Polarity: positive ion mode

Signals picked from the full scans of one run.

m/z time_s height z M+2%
546.500 1062 3.1e1 - -
610.618 1063 7.6e1 1 -
630.585 1063 7.4e1 - -
638.646 1063 6.2e1 - -
401.939 1063 5.7e1 - -
1013.813 1063 4.1e1 - -
553.540 1063 3.3e1 - -
667.683 1063 2.5e1 - -
338.339 1063 2.3e1 - -
1075.734 1063 2.1e1 - -
609.599 1063 6.0e1 - -
591.559 1063 4.6e1 - -
643.584 1063 4.2e1 - -
841.799 1063 3.2e1 - -
242.927 1063 2.8e1 - -
542.565 1063 2.4e1 - -
533.480 1063 2.0e1 - -
646.617 1064 7.9e1 1 -
662.648 1064 7.6e1 - -
664.656 1064 7.0e1 - -
666.668 1064 6.2e1 - -
619.587 1064 5.7e1 - -
652.669 1064 5.3e1 - -
704.682 1064 4.8e1 - -
649.637 1064 4.6e1 - -
1110.778 1064 4.5e1 - -
1249.710 1064 2.1e1 - -
635.873 1064 2.0e1 - -
566.563 1064 8.0e1 - -
568.575 1064 6.8e1 - -
633.605 1064 6.2e1 - -
678.676 1064 6.2e1 - -
635.626 1064 4.8e1 - -
629.568 1064 4.6e1 - -
600.549 1064 4.2e1 - -
716.679 1064 3.9e1 - -
684.633 1064 3.9e1 - -
534.495 1064 3.8e1 - -
677.667 1064 3.8e1 - -
572.520 1064 3.1e1 - -
977.761 1064 3.0e1 - -
532.476 1064 2.8e1 - -
446.885 1064 2.3e1 - -
796.770 1064 2.2e1 - -
544.476 1064 1.9e1 - -
616.571 1065 6.8e1 - -
273.169 1065 3.8e1 - -
558.496 1065 2.8e1 - -
197.975 1065 2.2e1 - -
975.806 1065 1.9e1 - -
616.577 1065 6.8e1 - -
605.577 1065 6.6e1 - -
582.592 1065 6.2e1 - -
672.635 1065 6.0e1 1 -
645.604 1065 5.1e1 - -
670.630 1065 4.6e1 - -
574.523 1065 4.4e1 - -
657.600 1065 3.7e1 - -
773.810 1065 3.0e1 - -
512.516 1065 2.8e1 - -
730.707 1065 2.7e1 - -
338.343 1065 2.6e1 - -
687.654 1065 2.6e1 - -
584.613 1065 2.5e1 - -
631.582 1066 5.6e1 - -
603.551 1066 4.9e1 - -
938.762 1066 4.7e1 - -
588.538 1066 4.6e1 - -
599.532 1066 4.0e1 - -
273.169 1066 3.8e1 - -
553.549 1066 3.8e1 - -
718.693 1066 3.7e1 - -
586.531 1066 3.6e1 - -
570.600 1066 2.7e1 - -
1038.674 1066 2.0e1 - -
624.628 1067 7.6e1 - -
632.605 1067 7.5e1 - -
554.558 1067 6.3e1 - -
644.606 1067 6.3e1 - -
642.582 1067 4.5e1 - -
651.660 1067 3.9e1 - -
510.494 1067 3.7e1 - -
585.503 1067 2.5e1 - -
533.473 1067 2.4e1 - -
617.569 1067 5.4e1 - -
1422.812 1067 1.8e1 - -
664.664 1068 7.6e1 - -
563.524 1068 4.5e1 - -
526.531 1068 3.8e1 - -
822.500 1068 5.4e1 - -
308.889 1069 6.9e1 - -
100.011 1069 6.5e1 - -
304.889 1069 5.2e1 - -
117.962 1069 4.8e1 - -
190.982 1069 4.2e1 - -
439.804 1069 2.8e1 - -
272.884 1070 6.3e1 - -
154.967 1070 6.1e1 - -
756.543 1070 2.7e1 - -
112.963 1070 4.6e1 - -
520.726 1070 3.4e1 - -
343.803 1070 2.7e1 - -
153.985 1071 4.6e1 - -
403.797 1071 2.9e1 - -
359.804 1071 2.2e1 - -
487.734 1071 2.0e1 - -
313.911 1071 2.3e1 - -
239.891 1072 6.8e1 - -
166.994 1072 1.8e1 - -
239.888 1072 6.2e1 - -
314.821 1072 2.7e1 - -
214.895 1072 2.6e1 - -
139.467 1072 1.7e1 - -
165.982 1073 6.3e1 - -
314.815 1073 4.5e1 - -
446.717 1073 3.1e1 - -
341.808 1073 7.9e1 - -
396.737 1073 7.6e1 - -
253.907 1073 7.3e1 - -
397.740 1073 6.3e1 - -
354.837 1073 5.4e1 - -
312.813 1073 4.7e1 - -
217.863 1073 3.3e1 - -
212.885 1073 3.1e1 - -
513.665 1073 2.3e1 - -
311.820 1073 2.0e1 - -
398.733 1073 2.0e1 - -
254.915 1074 6.9e1 - -
133.931 1074 2.6e1 - -
211.897 1074 1.8e1 - -
137.987 1074 2.4e1 - -
108.962 1074 1.7e1 - -
199.982 1075 6.3e1 - -
156.971 1075 5.8e1 - -
246.868 1075 2.4e1 - -
144.987 1075 2.0e1 - -
124.958 1075 2.3e1 - -
187.959 1075 2.1e1 - -
303.883 1076 8.0e1 - -
112.960 1076 5.3e1 - -
262.857 1076 3.6e1 - -
126.964 1076 2.9e1 - -
420.788 1076 2.9e1 - -
287.890 1076 2.7e1 - -
453.775 1076 3.4e1 - -
262.862 1076 2.6e1 - -
117.933 1076 2.6e1 - -
259.886 1077 3.8e1 - -
110.520 1077 2.8e1 - -
408.790 1077 2.3e1 - -
171.995 1077 7.5e1 - -
276.869 1077 1.7e1 - -
147.969 1078 6.1e1 - -
195.918 1078 1.9e1 - -
142.965 1078 5.0e1 - -
275.888 1079 4.1e1 - -
144.982 1079 3.0e1 - -
185.916 1079 2.3e1 - -
125.470 1079 2.1e1 - -
210.925 1079 5.2e1 - -
165.447 1079 3.0e1 - -
455.764 1080 2.6e1 - -
426.850 1080 2.0e1 - -
159.969 1080 4.9e1 - -
185.962 1080 4.6e1 - -
309.843 1080 3.7e1 - -
385.824 1081 5.7e1 - -
249.385 1081 2.9e1 - -
350.866 1081 2.6e1 - -
155.989 1081 2.1e1 - -
139.965 1082 4.9e1 - -
263.863 1082 3.0e1 - -
310.848 1082 5.3e1 - -
414.742 1082 5.1e1 - -
133.972 1082 2.3e1 - -
304.889 1082 1.8e1 - -
114.967 1083 6.5e1 - -
385.828 1083 5.8e1 - -
503.751 1083 1.7e1 - -
156.969 1083 2.8e1 - -
334.871 1084 6.6e1 - -
131.971 1084 2.5e1 - -
412.764 1084 2.3e1 - -
453.776 1085 1.8e1 - -
115.967 1085 4.1e1 - -
408.788 1086 3.3e1 - -
134.477 1087 1.8e1 - -
112.956 1088 3.7e1 - -
210.925 1088 2.7e1 - -
415.750 1088 2.0e1 - -
144.932 1088 1.8e1 - -
165.448 1089 5.3e1 2 -
159.969 1090 5.8e1 - -
156.967 1090 2.5e1 - -
100.506 1090 1.7e1 - -
149.952 1090 1.8e1 - -
310.851 1091 3.2e1 - -
117.935 1091 2.6e1 - -
303.891 1091 2.5e1 - -
171.992 1091 2.0e1 - -
112.960 1091 4.5e1 - -
410.764 1091 2.0e1 - -
144.937 1091 2.0e1 - -
408.780 1092 4.1e1 - -
287.889 1093 6.3e1 - -
293.849 1093 4.5e1 - -
126.968 1093 2.3e1 - -
241.884 1093 2.5e1 - -
259.887 1093 2.5e1 - -
304.889 1093 2.3e1 - -
363.788 1095 2.9e1 - -
256.897 1095 2.2e1 - -
139.966 1096 6.7e1 - -
414.746 1097 4.2e1 - -
139.963 1098 5.7e1 - -
293.849 1098 3.9e1 - -
256.891 1098 2.0e1 - -
338.844 1099 4.2e1 - -
156.968 1099 2.6e1 - -
111.969 1099 4.7e1 - -
276.896 1100 2.1e1 - -
241.887 1101 1.9e1 - -
263.864 1102 2.8e1 - -
186.955 1103 4.5e1 - -
112.962 1103 2.6e1 - -
139.965 1104 5.5e1 - -
263.869 1104 2.8e1 - -
310.849 1105 2.5e1 - -
143.961 1107 4.6e1 - -
115.970 1108 1.8e1 - -
117.935 1109 3.3e1 - -
414.745 1109 2.4e1 - -
186.958 1110 4.5e1 - -
414.738 1111 2.2e1 - -
195.920 1112 1.7e1 - -
182.977 1112 3.1e1 - -
100.935 1112 2.5e1 - -
154.979 1115 2.3e1 - -
145.930 1116 4.5e1 - -
193.922 1116 3.4e1 - -
338.842 1117 2.2e1 - -
112.963 1117 1.9e1 - -
414.747 1117 1.9e1 - -
241.890 1118 1.9e1 - -
235.874 1118 1.8e1 - -
142.961 1121 3.5e1 - -
263.864 1121 2.7e1 - -
135.949 1121 2.5e1 - -
100.933 1122 2.5e1 - -
114.964 1123 1.8e1 - -
186.959 1124 3.6e1 - -
193.922 1124 2.8e1 - -
142.962 1124 2.6e1 - -
143.961 1125 4.4e1 - -
263.868 1127 2.1e1 - -
135.946 1128 3.6e1 - -
145.935 1129 4.9e1 - -
135.945 1130 3.3e1 - -
142.962 1133 2.6e1 - -
114.971 1133 1.8e1 - -
117.936 1135 4.5e1 - -
143.960 1135 4.0e1 - -
130.970 1135 3.7e1 - -
100.934 1135 2.3e1 - -
145.935 1139 5.6e1 - -
135.947 1139 3.6e1 - -
143.963 1140 4.5e1 - -
193.923 1142 2.0e1 - -
142.967 1146 1.8e1 - -
163.941 1149 2.4e1 - -
142.961 1150 2.1e1 - -
107.951 1151 2.9e1 - -
258.885 1151 1.9e1 - -
145.931 1152 4.9e1 - -
130.968 1152 3.6e1 - -
258.891 1153 2.5e1 - -
186.959 1155 2.4e1 - -
130.967 1157 3.8e1 - -
143.960 1161 3.5e1 - -
145.932 1163 4.6e1 - -
